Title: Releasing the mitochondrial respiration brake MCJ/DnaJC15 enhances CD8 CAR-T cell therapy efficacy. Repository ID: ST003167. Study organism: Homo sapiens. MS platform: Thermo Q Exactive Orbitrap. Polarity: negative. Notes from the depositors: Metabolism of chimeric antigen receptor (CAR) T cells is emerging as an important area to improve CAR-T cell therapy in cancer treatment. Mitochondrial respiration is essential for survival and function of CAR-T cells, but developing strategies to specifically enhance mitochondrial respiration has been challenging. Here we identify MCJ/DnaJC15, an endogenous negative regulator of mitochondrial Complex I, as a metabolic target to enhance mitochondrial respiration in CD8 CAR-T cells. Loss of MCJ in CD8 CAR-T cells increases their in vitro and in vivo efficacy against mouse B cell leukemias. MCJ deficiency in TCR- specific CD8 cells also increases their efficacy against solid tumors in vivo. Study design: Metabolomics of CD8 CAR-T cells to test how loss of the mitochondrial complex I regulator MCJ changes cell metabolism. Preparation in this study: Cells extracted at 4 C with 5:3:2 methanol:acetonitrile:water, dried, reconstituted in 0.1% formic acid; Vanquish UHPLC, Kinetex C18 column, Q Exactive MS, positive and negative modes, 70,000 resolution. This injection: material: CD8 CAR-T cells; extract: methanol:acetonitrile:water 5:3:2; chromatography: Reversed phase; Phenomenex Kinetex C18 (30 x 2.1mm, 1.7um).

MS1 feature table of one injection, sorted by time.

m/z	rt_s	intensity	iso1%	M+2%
77.011	8	1.2e3	-	-
191.947	9	2.0e3	-	-
185.081	9	1.8e3	-	-
258.818	9	1.7e3	-	-
99.027	9	1.6e3	-	-
114.948	9	1.5e3	-	-
347.040	9	1.3e3	-	-
161.936	9	1.3e3	-	-
237.974	9	2.4e3	-	-
102.932	9	1.7e3	-	-
73.039	9	1.4e3	-	-
144.897	9	1.4e3	-	-
155.107	9	1.4e3	-	-
292.808	9	1.3e3	-	-
222.960	9	1.3e3	-	-
138.030	9	1.2e3	-	-
156.943	10	1.6e3	-	-
154.050	10	1.5e3	-	-
134.938	10	1.2e3	-	-
210.931	10	1.2e3	-	-
109.028	10	1.1e3	-	-
191.107	10	1.1e3	-	-
116.933	10	3.3e3	-	-
189.888	10	2.5e3	-	-
127.075	10	1.8e3	-	-
116.042	10	1.4e3	-	-
264.821	10	1.1e3	-	-
130.928	11	1.3e3	-	-
146.960	18	5.0e3	-	-
149.023	18	4.5e3	-	-
208.939	18	4.4e3	-	-
193.962	18	3.1e3	-	-
133.941	18	2.8e3	-	-
121.914	19	4.2e3	-	-
71.049	19	3.7e3	-	-
127.075	20	3.1e3	-	-
148.039	20	2.8e3	-	-
126.904	21	2.3e3	-	-
278.981	21	2.0e3	-	-
126.018	21	1.9e3	-	-
